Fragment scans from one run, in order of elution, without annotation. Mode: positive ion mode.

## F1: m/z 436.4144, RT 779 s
(198.1813, 100%)
(239.1455, 27%)
(200.1965, 26%)
(244.2605, 15%)
(199.1838, 14%)
(133.0801, 14%)
(433.2548, 11%)
(177.1074, 9%)
(195.1185, 9%)
(198.2174, 8%)
(433.2834, 7%)
(170.0057, 7%)
(178.9974, 7%)
(352.1758, 7%)
(184.1645, 6%)
(256.2592, 6%)
(227.1987, 6%)
(184.0228, 6%)
(151.0920, 5%)
(154.1167, 5%)
(434.2646, 5%)
(396.3860, 4%)

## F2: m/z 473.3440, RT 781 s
(473.3454, 100%)
(240.2653, 12%)
(471.3293, 10%)
(268.2971, 5%)
(238.2497, 5%)
(471.3656, 4%)
(471.2926, 4%)
(270.2397, 2%)
(256.2601, 2%)
(347.1761, 2%)
(469.3870, 2%)
(239.2339, 1%)
(470.3865, 1%)
(211.2008, 1%)
(291.1128, 1%)
(470.4743, 1%)
(133.0798, 1%)
(196.0906, 1%)
(239.2498, 1%)
(302.2447, 1%)
(266.2805, 1%)
(228.2317, 1%)

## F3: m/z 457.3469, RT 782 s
(457.3505, 100%)
(453.4861, 22%)
(454.4899, 8%)
(291.1124, 8%)
(347.1761, 6%)
(378.8780, 3%)
(235.0485, 2%)
(348.1791, 2%)
(455.3340, 2%)
(302.2440, 1%)
(455.3699, 1%)
(256.2602, 1%)
(133.0811, 1%)
(455.4926, 1%)
(142.1172, 1%)
(275.1078, 1%)
(227.1971, 1%)
(455.3000, 1%)
(292.1154, 1%)
(158.1492, 1%)
(455.1895, 1%)
(396.8885, 1%)

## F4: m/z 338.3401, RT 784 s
(135.1109, 100%)
(296.3296, 74%)
(121.0962, 69%)
(149.1269, 56%)
(153.1227, 53%)
(163.1428, 40%)
(139.1059, 32%)
(338.3406, 31%)
(177.1586, 30%)
(261.2178, 24%)
(220.1264, 23%)
(336.2484, 22%)
(279.2289, 21%)
(125.0902, 19%)
(123.1111, 19%)
(167.1373, 18%)
(128.1016, 18%)
(297.3311, 17%)
(169.1177, 16%)
(233.2230, 16%)
(303.3013, 15%)
(191.1754, 15%)

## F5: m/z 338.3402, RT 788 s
(149.1275, 100%)
(135.1117, 74%)
(220.1275, 66%)
(153.1221, 65%)
(336.2485, 63%)
(261.2188, 56%)
(169.1179, 43%)
(296.3288, 41%)
(279.2292, 38%)
(233.2235, 34%)
(121.0955, 32%)
(243.2082, 30%)
(156.1331, 29%)
(167.1368, 28%)
(206.1120, 26%)
(251.2350, 26%)
(177.1579, 24%)
(295.2726, 23%)
(173.1259, 23%)
(219.2074, 23%)
(256.2600, 23%)
(170.0056, 23%)

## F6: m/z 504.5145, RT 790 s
(268.2971, 100%)
(266.2815, 40%)
(269.3006, 17%)
(504.5146, 11%)
(256.2605, 10%)
(239.2335, 8%)
(267.2849, 7%)
(264.2659, 3%)
(394.4037, 2%)

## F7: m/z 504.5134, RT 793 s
(268.2971, 100%)
(266.2816, 33%)
(269.3007, 17%)
(256.2606, 10%)
(504.5147, 9%)
(239.2334, 8%)
(267.2850, 6%)
(264.2659, 3%)

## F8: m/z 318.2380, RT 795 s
(318.2386, 100%)
(315.1747, 83%)
(255.2288, 68%)
(212.0531, 36%)
(199.0473, 25%)
(172.0218, 24%)
(155.9900, 24%)
(198.0384, 23%)
(173.9996, 22%)
(219.1689, 22%)
(226.0684, 22%)
(185.0292, 20%)
(170.0051, 19%)
(187.0196, 18%)
(316.2080, 18%)
(157.9856, 18%)
(316.1811, 17%)
(184.0217, 17%)
(310.1792, 16%)
(256.2327, 15%)
(213.0621, 14%)
(189.0253, 13%)

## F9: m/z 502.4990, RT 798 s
(268.2974, 100%)
(266.2817, 30%)
(269.3008, 10%)
(256.2607, 10%)
(239.2336, 8%)
(264.2660, 5%)
(267.2852, 5%)

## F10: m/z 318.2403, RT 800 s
(318.2382, 100%)
(315.1765, 57%)
(255.2289, 52%)
(155.9894, 36%)
(184.0214, 27%)
(157.9843, 23%)
(170.0081, 21%)
(199.0450, 19%)
(158.0060, 18%)
(183.9966, 17%)
(316.2128, 17%)
(212.0549, 17%)
(219.1693, 16%)
(213.0608, 14%)
(240.0862, 13%)
(158.9888, 13%)
(185.0288, 13%)
(174.0168, 12%)
(228.0496, 12%)
(298.2702, 12%)
(203.0419, 12%)
(169.9823, 12%)

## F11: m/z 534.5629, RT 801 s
(534.5623, 100%)
(296.3289, 62%)
(531.3882, 48%)
(532.3913, 18%)
(297.3325, 14%)
(268.2982, 7%)
(239.2336, 5%)
(280.2609, 4%)
(363.7884, 3%)
(256.2607, 3%)
(294.3136, 3%)
(298.2721, 3%)
(532.5471, 3%)
(296.2571, 3%)
(318.7900, 2%)
(269.3015, 2%)
(278.2456, 2%)
(282.2755, 2%)
(408.7885, 2%)
(298.3361, 1%)
(133.0800, 1%)

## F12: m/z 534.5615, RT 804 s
(534.5619, 100%)
(296.3292, 63%)
(531.3881, 49%)
(532.3915, 18%)
(297.3323, 12%)
(268.2978, 7%)
(256.2604, 5%)
(239.2339, 4%)
(280.2621, 3%)
(282.2762, 3%)
(408.7869, 3%)
(363.7893, 2%)
(298.2724, 2%)
(296.2563, 2%)
(294.3141, 2%)
(381.8012, 2%)
(278.2452, 2%)
(266.2824, 2%)
(298.3361, 1%)
(450.4672, 1%)
(464.4829, 1%)
(532.5482, 1%)

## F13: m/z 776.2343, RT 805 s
(355.0682, 100%)
(341.0169, 34%)
(356.0694, 29%)
(281.0491, 27%)
(223.0598, 25%)
(371.0995, 19%)
(357.0680, 16%)
(266.9968, 14%)
(429.0884, 13%)
(359.0266, 12%)
(299.0582, 11%)
(649.4532, 11%)
(431.0876, 9%)
(282.0489, 8%)
(224.0604, 8%)
(430.0912, 8%)
(285.0063, 7%)
(415.0354, 6%)
(342.0159, 6%)
(650.4537, 6%)
(297.0813, 6%)
(358.0690, 6%)

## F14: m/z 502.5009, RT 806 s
(268.2975, 100%)
(266.2818, 47%)
(256.2607, 11%)
(269.3009, 10%)
(239.2336, 9%)
(267.2852, 8%)
(264.2661, 6%)
(394.4040, 2%)
(408.4198, 2%)
(422.4352, 2%)
(380.3883, 2%)

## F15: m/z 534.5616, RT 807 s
(534.5620, 100%)
(296.3289, 61%)
(531.3877, 56%)
(532.3918, 22%)
(297.3322, 13%)
(268.2969, 7%)
(239.2330, 4%)
(256.2607, 4%)
(280.2609, 4%)
(298.2703, 3%)
(363.7889, 3%)
(408.7872, 3%)
(282.2764, 2%)
(296.2551, 2%)
(269.3004, 2%)
(532.5464, 2%)
(278.2447, 2%)
(426.7979, 1%)
(254.2805, 1%)
(294.3115, 1%)
(408.4185, 1%)
(298.3358, 1%)

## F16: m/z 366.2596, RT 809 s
(320.2544, 100%)
(324.3249, 84%)
(256.2604, 69%)
(318.2381, 55%)
(325.3280, 30%)
(364.2451, 20%)
(321.2581, 20%)
(194.1118, 19%)
(280.1498, 19%)
(244.1548, 17%)
(176.1382, 16%)
(366.2592, 10%)
(210.1051, 7%)
(240.2281, 7%)
(206.1096, 6%)
(257.2617, 6%)
(170.0056, 6%)
(319.2463, 6%)
(364.2956, 6%)
(320.1821, 6%)
(364.2064, 6%)
(184.0214, 6%)

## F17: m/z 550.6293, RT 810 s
(550.6298, 100%)
(506.5303, 80%)
(268.2974, 32%)
(507.5341, 29%)
(547.3792, 7%)
(269.3007, 5%)
(508.5360, 4%)
(239.2328, 3%)
(266.2819, 3%)
(133.0798, 2%)
(546.4073, 2%)
(177.1073, 2%)

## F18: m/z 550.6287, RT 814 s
(550.6301, 100%)
(506.5309, 32%)
(268.2979, 14%)
(507.5332, 12%)
(547.3802, 6%)
(266.2820, 3%)
(508.5378, 3%)
(548.3818, 3%)
(546.4073, 3%)
(269.3007, 2%)
(504.5139, 2%)
(177.1079, 1%)
(256.2606, 1%)
(264.2664, 1%)
(429.3174, 1%)
(327.2012, 1%)
(133.0813, 1%)
(239.2326, 1%)
(532.4821, 1%)
(280.2609, 1%)
(533.9928, 1%)
(548.6156, 1%)

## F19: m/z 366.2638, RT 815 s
(324.3243, 100%)
(320.2545, 93%)
(318.2391, 32%)
(321.2579, 24%)
(325.3271, 18%)
(364.2446, 18%)
(366.2621, 12%)
(176.1380, 11%)
(194.1106, 11%)
(280.1493, 10%)
(284.2916, 10%)
(244.1531, 10%)
(170.9897, 9%)
(187.0216, 8%)
(256.2603, 8%)
(319.2451, 7%)
(311.1653, 7%)
(220.1268, 6%)
(240.2281, 6%)
(173.0055, 6%)
(322.1961, 5%)
(339.1966, 5%)

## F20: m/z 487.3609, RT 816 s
(487.3616, 100%)
(485.3824, 5%)
(485.3446, 4%)
(485.3108, 2%)
(483.5073, 2%)
(210.1069, 1%)
(133.0801, 1%)
(158.1501, 1%)
(177.1067, 1%)
(270.2402, 1%)
(247.2022, 1%)
(484.4013, 1%)
(484.5156, 1%)
(291.2282, 1%)
(483.4017, 1%)
(485.2356, 1%)
(165.0858, 1%)
(220.1287, 1%)

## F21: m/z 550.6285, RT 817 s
(550.6303, 100%)
(506.5305, 24%)
(268.2969, 9%)
(507.5334, 9%)
(547.3768, 5%)
(266.2818, 4%)
(504.5155, 3%)
(546.4068, 2%)
(548.3820, 2%)
(256.2594, 2%)
(269.3012, 2%)
(508.5388, 2%)
(429.3192, 1%)
(264.2665, 1%)
(533.4926, 1%)
(133.0801, 1%)
(533.9937, 1%)
(239.2341, 1%)
(267.2848, 1%)
(177.1078, 1%)
(327.1996, 1%)
(548.6174, 1%)

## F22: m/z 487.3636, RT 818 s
(487.3613, 100%)
(485.3806, 4%)
(485.3443, 3%)
(483.5067, 2%)
(485.3088, 2%)
(210.1058, 2%)
(484.5090, 1%)
(184.0231, 1%)
(485.2368, 1%)
(266.2820, 1%)
(268.2987, 1%)
(177.1067, 1%)
(483.3660, 1%)
(485.2697, 1%)
(283.1722, 1%)
(326.3057, 1%)

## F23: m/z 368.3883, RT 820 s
(368.3879, 100%)
(256.2609, 28%)
(324.3242, 17%)
(320.2544, 16%)
(283.2607, 12%)
(257.2642, 5%)
(325.3279, 4%)
(321.2577, 3%)
(200.1962, 3%)
(244.1544, 2%)
(280.1501, 2%)
(194.1106, 2%)
(284.2656, 1%)
(319.2430, 1%)
(176.1399, 1%)
(311.1654, 1%)
(173.0047, 1%)
(366.2618, 1%)
(337.1787, 1%)
(258.2674, 1%)
(186.1814, 1%)
(195.0636, 1%)

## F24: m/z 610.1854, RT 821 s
(355.0685, 100%)
(318.2385, 41%)
(221.0804, 35%)
(356.0692, 30%)
(281.0489, 26%)
(606.4286, 21%)
(266.9961, 20%)
(357.0662, 19%)
(400.9844, 12%)
(285.0076, 9%)
(239.0912, 8%)
(222.0806, 8%)
(299.0599, 8%)
(578.4617, 8%)
(415.0369, 8%)
(282.0493, 7%)
(319.2423, 7%)
(177.1075, 6%)
(133.0803, 6%)
(401.9832, 5%)
(283.2606, 5%)
(267.9970, 5%)

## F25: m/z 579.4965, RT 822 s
(579.4974, 100%)
(575.4142, 38%)
(576.4167, 32%)
(577.3748, 8%)
(577.4179, 8%)
(133.0809, 4%)
(283.2605, 3%)
(311.2924, 3%)
(371.2271, 2%)
(177.1079, 2%)
(199.1659, 2%)
(284.2637, 2%)
(506.5256, 2%)
(529.5171, 1%)
(124.0820, 1%)
(298.3101, 1%)
(534.5645, 1%)
(576.5578, 1%)
(577.0817, 1%)
(577.4785, 1%)
(279.2281, 1%)
(296.2566, 1%)

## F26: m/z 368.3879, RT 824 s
(368.3879, 100%)
(256.2609, 29%)
(324.3245, 18%)
(320.2548, 17%)
(283.2612, 15%)
(257.2642, 5%)
(325.3285, 5%)
(176.1381, 3%)
(366.2600, 3%)
(321.2581, 2%)
(280.1490, 2%)
(244.1548, 2%)
(200.1966, 2%)
(194.1114, 2%)
(339.1964, 2%)
(311.1666, 2%)
(311.2921, 1%)
(319.2417, 1%)
(167.0302, 1%)
(151.0913, 1%)
(222.1039, 1%)
(284.2644, 1%)

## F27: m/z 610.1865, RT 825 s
(318.2385, 100%)
(355.0682, 84%)
(606.4280, 34%)
(221.0800, 28%)
(356.0701, 24%)
(266.9970, 24%)
(281.0486, 20%)
(357.0663, 17%)
(319.2413, 15%)
(400.9829, 15%)
(607.4299, 14%)
(177.1079, 14%)
(607.5253, 13%)
(133.0798, 12%)
(415.0348, 11%)
(299.0587, 10%)
(560.4487, 10%)
(283.2602, 9%)
(607.3862, 9%)
(578.4624, 8%)
(285.0076, 8%)
(267.9974, 7%)

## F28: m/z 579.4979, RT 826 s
(579.4973, 100%)
(575.4141, 38%)
(576.4178, 27%)
(577.3727, 10%)
(577.4192, 7%)
(133.0802, 3%)
(371.2259, 3%)
(575.3783, 2%)
(298.3092, 2%)
(284.2646, 2%)
(534.5617, 2%)
(311.2916, 2%)
(177.1069, 2%)
(576.5485, 2%)
(199.1647, 1%)
(288.2494, 1%)
(506.5271, 1%)
(282.2763, 1%)
(122.0915, 1%)
(283.2617, 1%)
(327.1999, 1%)
(205.1037, 1%)

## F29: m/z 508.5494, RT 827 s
(268.2972, 100%)
(506.5302, 98%)
(508.5440, 24%)
(269.3007, 19%)
(266.2815, 13%)
(256.2607, 9%)
(239.2335, 6%)
(267.2849, 6%)
(505.5180, 4%)
(504.5143, 3%)

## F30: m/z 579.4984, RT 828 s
(579.4974, 100%)
(575.4138, 47%)
(576.4182, 30%)
(577.4189, 10%)
(577.3798, 9%)
(133.0811, 4%)
(177.1087, 3%)
(283.2623, 3%)
(534.5629, 3%)
(576.3823, 3%)
(296.2535, 3%)
(371.2254, 3%)
(298.3081, 2%)
(577.4851, 2%)
(576.5519, 2%)
(311.2909, 2%)
(327.2006, 2%)
(282.2768, 1%)
(576.4972, 1%)
(283.1724, 1%)
(278.2426, 1%)
(284.2633, 1%)

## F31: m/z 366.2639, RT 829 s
(320.2541, 100%)
(324.3242, 83%)
(256.2602, 38%)
(318.2388, 35%)
(321.2568, 22%)
(280.1485, 20%)
(325.3273, 19%)
(176.1385, 16%)
(364.2448, 15%)
(366.2596, 13%)
(244.1537, 12%)
(319.2400, 11%)
(194.1094, 11%)
(257.2643, 10%)
(206.1105, 8%)
(210.1061, 7%)
(236.1221, 7%)
(224.1211, 6%)
(177.1416, 5%)
(363.1620, 5%)
(222.1050, 5%)
(292.1507, 5%)

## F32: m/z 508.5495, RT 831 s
(268.2973, 100%)
(506.5302, 98%)
(508.5447, 33%)
(269.3006, 20%)
(266.2815, 14%)
(256.2607, 9%)
(267.2849, 6%)
(239.2333, 6%)
(505.5178, 4%)
(504.5148, 3%)

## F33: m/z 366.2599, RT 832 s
(320.2542, 100%)
(324.3247, 73%)
(318.2385, 28%)
(256.2609, 24%)
(325.3276, 20%)
(321.2581, 19%)
(364.2448, 18%)
(244.1539, 17%)
(280.1497, 13%)
(194.1106, 12%)
(176.1387, 12%)
(366.2616, 10%)
(319.2417, 9%)
(210.1052, 7%)
(322.2610, 6%)
(222.1052, 6%)
(363.1975, 5%)
(220.1262, 5%)
(308.1807, 5%)
(206.1120, 4%)
(257.2644, 4%)
(322.1991, 4%)

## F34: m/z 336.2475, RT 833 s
(220.1275, 100%)
(336.2491, 88%)
(334.2341, 48%)
(206.1109, 35%)
(221.1298, 31%)
(240.2649, 30%)
(241.2688, 22%)
(280.2604, 21%)
(333.1851, 21%)
(295.2709, 20%)
(169.1181, 17%)
(332.2144, 16%)
(184.0221, 15%)
(194.1102, 15%)
(178.1557, 15%)
(333.1489, 15%)
(248.1604, 14%)
(292.2233, 14%)
(261.2196, 14%)
(333.3294, 13%)
(333.2131, 13%)
(176.1386, 12%)

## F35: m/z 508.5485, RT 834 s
(268.2975, 100%)
(506.5305, 99%)
(508.5453, 45%)
(269.3008, 20%)
(266.2817, 14%)
(256.2607, 9%)
(239.2336, 7%)
(267.2851, 6%)
(505.5186, 4%)
(504.5150, 4%)

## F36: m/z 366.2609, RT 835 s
(320.2547, 100%)
(324.3248, 60%)
(318.2391, 27%)
(321.2579, 21%)
(244.1544, 20%)
(256.2598, 18%)
(176.1386, 18%)
(280.1502, 16%)
(364.2461, 13%)
(194.1103, 12%)
(366.2614, 9%)
(220.1264, 9%)
(319.2418, 9%)
(363.1982, 8%)
(325.3281, 8%)
(206.1112, 6%)
(322.1960, 6%)
(222.1074, 5%)
(364.2086, 5%)
(190.0810, 5%)
(210.1064, 4%)
(363.1602, 4%)

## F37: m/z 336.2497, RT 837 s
(220.1271, 100%)
(334.2340, 45%)
(336.2487, 31%)
(206.1106, 29%)
(240.2655, 24%)
(333.1880, 21%)
(221.1296, 15%)
(215.0308, 14%)
(332.3311, 12%)
(280.2601, 12%)
(241.2697, 11%)
(332.2127, 11%)
(232.0872, 10%)
(292.2213, 10%)
(333.2171, 10%)
(333.1510, 9%)
(333.3124, 9%)
(234.1417, 9%)
(278.2454, 9%)
(215.1248, 8%)
(297.2878, 8%)
(180.0956, 8%)

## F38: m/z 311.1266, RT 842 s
(215.0312, 100%)
(205.0352, 56%)
(217.0296, 42%)
(207.0335, 25%)
(187.0245, 10%)
(311.1277, 8%)
(216.0334, 8%)
(309.1369, 6%)
(255.2290, 5%)
(158.9672, 4%)
(189.0226, 4%)
(218.0320, 4%)
(206.0392, 4%)
(268.2624, 3%)
(208.0365, 3%)
(247.2024, 3%)
(150.1220, 3%)
(268.2968, 2%)

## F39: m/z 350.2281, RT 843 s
(350.2289, 100%)
(236.1219, 89%)
(194.1112, 85%)
(218.0726, 82%)
(248.1229, 76%)
(307.3094, 71%)
(305.2936, 64%)
(347.3302, 53%)
(348.2112, 49%)
(234.1072, 43%)
(154.1176, 42%)
(206.1112, 39%)
(222.1071, 38%)
(250.1378, 36%)
(347.1615, 35%)
(347.2046, 35%)
(220.1267, 35%)
(276.1545, 34%)
(216.9187, 34%)
(251.0334, 32%)
(215.0310, 28%)
(246.1424, 27%)

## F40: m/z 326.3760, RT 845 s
(326.3765, 100%)
(324.2070, 5%)
(245.2230, 4%)
(282.2768, 4%)
(263.2344, 4%)
(277.2143, 3%)
(194.1101, 2%)
(324.3242, 2%)
(279.0915, 1%)
(186.2174, 1%)
(179.1382, 1%)
(280.2608, 1%)
(243.8809, 1%)
(260.1205, 1%)
(268.2618, 1%)
(283.2790, 1%)
(153.1219, 1%)
(161.1280, 1%)
(247.2389, 1%)
(246.2275, 1%)
(282.3134, 1%)
(163.1432, 1%)

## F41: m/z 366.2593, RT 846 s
(324.3243, 100%)
(325.3278, 20%)
(320.2541, 12%)
(318.2386, 4%)
(232.0882, 3%)
(194.1102, 3%)
(364.2446, 2%)
(321.2563, 2%)

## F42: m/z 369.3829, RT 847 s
(324.3245, 100%)
(283.2611, 30%)
(325.3280, 22%)
(320.2545, 11%)
(284.2646, 5%)
(369.3846, 4%)
(326.3310, 2%)
(321.2578, 2%)
(308.2929, 2%)
(280.1493, 2%)

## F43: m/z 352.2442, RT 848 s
(349.1823, 100%)
(137.1019, 49%)
(350.2288, 31%)
(352.2442, 30%)
(340.1915, 26%)
(236.1218, 26%)
(194.1107, 22%)
(248.1232, 15%)
(350.1863, 13%)
(279.2271, 12%)
(304.1876, 10%)
(250.1375, 9%)
(324.3234, 9%)
(206.1105, 8%)
(180.0939, 8%)
(276.1553, 8%)
(222.1051, 8%)
(349.2453, 8%)
(220.1279, 8%)
(310.3086, 8%)
(339.1839, 8%)
(234.1072, 7%)

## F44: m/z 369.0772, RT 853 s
(366.2607, 100%)
(320.2544, 26%)
(233.1726, 25%)
(367.2639, 23%)
(369.0773, 16%)
(333.1000, 14%)
(366.2238, 14%)
(137.1020, 11%)
(365.2479, 7%)
(324.3247, 6%)
(321.2586, 5%)
(194.1103, 4%)
(268.2608, 4%)
(366.3715, 4%)
(351.0655, 4%)
(283.2620, 3%)
(280.2616, 3%)
(252.1176, 3%)
(234.1761, 3%)
(280.1504, 3%)
(367.2305, 2%)
(334.1033, 2%)

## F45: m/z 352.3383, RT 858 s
(254.8652, 100%)
(164.8681, 47%)
(210.8751, 37%)
(349.1826, 37%)
(272.8774, 26%)
(168.8629, 26%)
(137.1012, 19%)
(255.8681, 16%)
(252.8713, 16%)
(184.8577, 15%)
(199.8661, 13%)
(194.1087, 12%)
(290.8857, 11%)
(203.8592, 10%)
(170.0063, 10%)
(166.8831, 10%)
(273.8769, 9%)
(196.8590, 9%)
(258.8594, 9%)
(208.8781, 9%)
(236.1223, 9%)
(182.1483, 8%)

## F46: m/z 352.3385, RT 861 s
(254.8648, 100%)
(349.1835, 83%)
(172.8575, 66%)
(200.8649, 50%)
(272.8775, 45%)
(202.8671, 44%)
(221.8689, 34%)
(184.8573, 33%)
(217.8559, 32%)
(214.8684, 32%)
(252.8677, 31%)
(170.8613, 30%)
(196.8593, 29%)
(204.8312, 29%)
(255.8661, 28%)
(137.1010, 28%)
(168.8632, 28%)
(190.8678, 27%)
(182.1491, 26%)
(263.8682, 25%)
(158.9553, 24%)
(187.8761, 23%)

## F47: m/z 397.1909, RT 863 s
(335.1881, 100%)
(195.1190, 59%)
(313.1652, 53%)
(218.8631, 50%)
(296.2921, 47%)
(332.8191, 46%)
(224.8294, 45%)
(312.8124, 42%)
(314.8069, 39%)
(311.2936, 36%)
(254.8358, 35%)
(265.8589, 32%)
(244.8393, 32%)
(236.8716, 31%)
(302.8502, 30%)
(283.8676, 29%)
(141.9531, 28%)
(311.9396, 28%)
(318.7884, 27%)
(221.8645, 26%)
(169.0141, 24%)
(352.8364, 24%)

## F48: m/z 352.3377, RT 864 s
(172.8577, 100%)
(200.8622, 72%)
(190.8681, 58%)
(201.8615, 39%)
(162.8278, 36%)
(349.1825, 36%)
(185.8868, 36%)
(219.8738, 29%)
(212.8651, 26%)
(254.8644, 26%)
(217.8588, 26%)
(173.8609, 26%)
(168.8620, 25%)
(210.8751, 23%)
(191.8681, 23%)
(140.9824, 22%)
(170.8605, 22%)
(203.8582, 22%)
(214.8919, 21%)
(280.7682, 21%)
(226.0495, 20%)
(292.7917, 20%)

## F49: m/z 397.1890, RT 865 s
(172.8576, 100%)
(218.8642, 79%)
(296.2924, 59%)
(185.8876, 53%)
(169.9968, 50%)
(242.7984, 50%)
(213.8846, 49%)
(190.8357, 48%)
(205.8543, 46%)
(230.8624, 46%)
(244.7890, 43%)
(141.9530, 43%)
(311.2947, 42%)
(200.8651, 42%)
(283.2611, 39%)
(169.0129, 38%)
(191.8313, 37%)
(248.8771, 37%)
(295.2753, 37%)
(201.8613, 37%)
(140.9821, 36%)
(202.8671, 35%)

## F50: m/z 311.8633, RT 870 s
(277.2133, 100%)
(265.8579, 64%)
(295.2248, 63%)
(293.2087, 56%)
(254.8657, 45%)
(279.2295, 45%)
(283.8683, 39%)
(275.1988, 38%)
(248.8308, 38%)
(285.8652, 38%)
(247.2016, 36%)
(141.9523, 31%)
(261.2188, 30%)
(272.8777, 29%)
(225.0400, 28%)
(293.8638, 26%)
(294.2407, 26%)
(255.8656, 25%)
(250.8280, 24%)
(267.8555, 22%)
(155.1014, 22%)
(256.2597, 22%)

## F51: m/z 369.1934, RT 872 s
(268.2612, 100%)
(275.8852, 99%)
(285.8706, 87%)
(329.8081, 65%)
(227.1239, 60%)
(311.8653, 51%)
(213.8844, 51%)
(328.8555, 43%)
(283.8723, 42%)
(215.9737, 39%)
(326.8584, 35%)
(255.8299, 34%)
(240.0768, 31%)
(275.8418, 31%)
(293.8978, 29%)
(319.8827, 29%)
(230.8667, 28%)
(285.8268, 27%)
(303.8798, 27%)
(303.8573, 27%)
(218.8629, 26%)
(259.0463, 26%)

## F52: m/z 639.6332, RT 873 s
(639.6312, 100%)
(605.4282, 17%)
(507.3181, 15%)
(606.4300, 12%)
(311.3112, 10%)
(133.0442, 7%)
(329.3202, 6%)
(607.4258, 6%)
(508.3189, 6%)
(509.3145, 5%)
(312.3132, 4%)
(489.7069, 4%)
(460.1905, 4%)
(596.8022, 3%)
(512.5775, 3%)
(262.0240, 3%)
(371.3172, 3%)
(624.4420, 3%)
(556.7479, 3%)
(505.1269, 3%)
(310.2372, 3%)
(485.0328, 3%)

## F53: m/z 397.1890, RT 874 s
(310.1576, 100%)
(312.8082, 55%)
(314.8079, 50%)
(283.8227, 49%)
(141.9536, 47%)
(335.1897, 44%)
(258.8702, 41%)
(302.8512, 40%)
(195.1183, 40%)
(281.8904, 38%)
(283.8675, 32%)
(311.1625, 28%)
(316.8056, 27%)
(330.8199, 27%)
(220.8582, 26%)
(356.0673, 25%)
(216.9611, 25%)
(336.1796, 24%)
(287.8335, 24%)
(266.1689, 23%)
(322.9185, 23%)
(325.8720, 22%)

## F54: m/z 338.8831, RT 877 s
(240.2281, 100%)
(224.8296, 68%)
(325.2903, 57%)
(279.2271, 45%)
(255.8287, 44%)
(258.8591, 40%)
(265.8582, 40%)
(275.8853, 39%)
(257.8306, 37%)
(261.2178, 37%)
(158.9556, 35%)
(236.8293, 34%)
(337.2548, 33%)
(230.8876, 31%)
(282.2779, 31%)
(336.2478, 31%)
(242.8418, 31%)
(293.8538, 31%)
(263.2347, 31%)
(300.8689, 31%)
(273.8424, 30%)
(256.8661, 29%)

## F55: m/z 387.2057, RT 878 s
(149.0178, 100%)
(172.8574, 88%)
(200.8638, 75%)
(201.9329, 58%)
(189.9175, 56%)
(205.9037, 54%)
(190.8689, 52%)
(237.8755, 44%)
(148.9271, 40%)
(161.9141, 40%)
(131.9243, 38%)
(219.9450, 36%)
(233.9023, 35%)
(252.8668, 35%)
(251.9118, 32%)
(179.9263, 31%)
(226.8742, 28%)
(305.8559, 28%)
(169.0125, 27%)
(236.8283, 27%)
(226.8250, 25%)
(211.8487, 25%)

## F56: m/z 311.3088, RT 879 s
(254.8651, 100%)
(279.2297, 85%)
(272.8772, 73%)
(293.2087, 68%)
(275.1978, 68%)
(265.8577, 62%)
(256.2610, 60%)
(295.2224, 58%)
(293.8641, 50%)
(248.8300, 49%)
(267.8550, 40%)
(277.2166, 38%)
(283.8655, 38%)
(309.1287, 33%)
(271.8576, 32%)
(233.8509, 32%)
(203.9001, 30%)
(201.9322, 29%)
(159.9648, 28%)
(224.8300, 28%)
(141.9563, 27%)
(268.9082, 26%)

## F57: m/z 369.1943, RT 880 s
(213.8411, 100%)
(185.8897, 98%)
(213.8843, 92%)
(215.8397, 78%)
(172.8576, 77%)
(190.8683, 66%)
(233.8500, 64%)
(268.2600, 59%)
(221.8651, 45%)
(254.8654, 43%)
(244.7890, 41%)
(154.9991, 38%)
(144.9328, 37%)
(221.8854, 36%)
(275.8869, 36%)
(235.8672, 34%)
(184.0146, 34%)
(149.9352, 33%)
(202.9531, 33%)
(214.8016, 32%)
(262.8012, 32%)
(121.0946, 31%)

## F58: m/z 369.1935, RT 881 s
(213.8842, 100%)
(185.8896, 82%)
(200.8661, 58%)
(172.8571, 54%)
(244.7889, 45%)
(213.8418, 44%)
(231.8950, 38%)
(214.8017, 34%)
(216.9183, 34%)
(133.9194, 31%)
(190.8688, 30%)
(256.2611, 30%)
(234.8604, 27%)
(149.9348, 26%)
(203.8600, 25%)
(218.8642, 25%)
(174.9457, 23%)
(184.8566, 23%)
(214.8693, 22%)
(221.8665, 21%)
(159.0612, 21%)
(203.9001, 21%)

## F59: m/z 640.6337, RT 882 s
(640.6331, 100%)
(605.4282, 42%)
(606.4310, 25%)
(507.3194, 25%)
(311.3117, 19%)
(508.3222, 16%)
(329.3221, 14%)
(607.4269, 7%)
(211.1424, 7%)
(330.3256, 7%)
(400.1494, 7%)
(194.1106, 6%)
(405.3219, 5%)
(533.8142, 5%)
(558.1033, 5%)
(555.7086, 5%)
(624.4329, 5%)
(373.3192, 5%)
(552.8387, 5%)
(371.3156, 5%)
(476.6566, 5%)
(596.1562, 5%)

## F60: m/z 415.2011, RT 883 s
(264.8695, 100%)
(246.8586, 94%)
(271.1537, 78%)
(298.8595, 74%)
(358.2518, 70%)
(340.2419, 52%)
(301.8339, 47%)
(413.2667, 46%)
(262.8538, 43%)
(283.8708, 39%)
(303.8814, 37%)
(345.8866, 36%)
(341.2439, 35%)
(300.8574, 34%)
(326.8993, 34%)
(397.2947, 32%)
(299.1091, 32%)
(294.8360, 31%)
(370.8391, 31%)
(365.1949, 31%)
(371.1649, 31%)
(334.8531, 29%)

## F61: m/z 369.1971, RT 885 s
(285.8711, 100%)
(227.1242, 98%)
(275.8868, 86%)
(240.0758, 78%)
(215.9744, 74%)
(293.8961, 66%)
(253.9942, 53%)
(303.8800, 51%)
(213.8848, 49%)
(302.8494, 41%)
(285.8291, 40%)
(228.1284, 37%)
(259.0486, 36%)
(282.8610, 35%)
(311.8636, 34%)
(255.8285, 34%)
(216.9204, 33%)
(234.9302, 33%)
(294.9179, 33%)
(223.9140, 33%)
(212.0447, 31%)
(267.8726, 30%)

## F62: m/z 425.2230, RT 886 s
(310.1577, 100%)
(338.1883, 87%)
(311.8630, 73%)
(405.1712, 63%)
(308.8871, 60%)
(336.1731, 57%)
(293.8994, 51%)
(387.2075, 50%)
(387.1631, 46%)
(275.9231, 45%)
(213.8858, 45%)
(239.1440, 45%)
(264.8491, 44%)
(369.2004, 43%)
(273.9172, 42%)
(236.9047, 39%)
(267.8619, 39%)
(310.8461, 39%)
(296.8950, 37%)
(280.8927, 37%)
(309.9272, 36%)
(347.9074, 32%)

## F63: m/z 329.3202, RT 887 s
(246.8595, 100%)
(244.7933, 39%)
(285.2778, 28%)
(254.8659, 20%)
(264.8697, 19%)
(213.8867, 18%)
(272.8770, 17%)
(244.8637, 15%)
(248.8553, 14%)
(286.8304, 14%)
(243.8044, 12%)
(201.8602, 11%)
(174.9888, 11%)
(183.0960, 11%)
(262.8050, 11%)
(242.7960, 10%)
(245.8025, 10%)
(158.9579, 10%)
(246.7911, 9%)
(267.8627, 9%)
(303.8344, 9%)
(311.3092, 9%)

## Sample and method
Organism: Aspergillus niger
Instrument: impact II
Study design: Aspergillus niger ATCC 1015 was grown in three different media (YPD, AF6 and EG:JM) to compare its metabolite profiles.
Strain: ATCC 1015
Medium: AF6
Title: Aspergillus niger ATCC 1015 in different media
Tags: Aspergillus niger ATCC 1015, Aspergillus
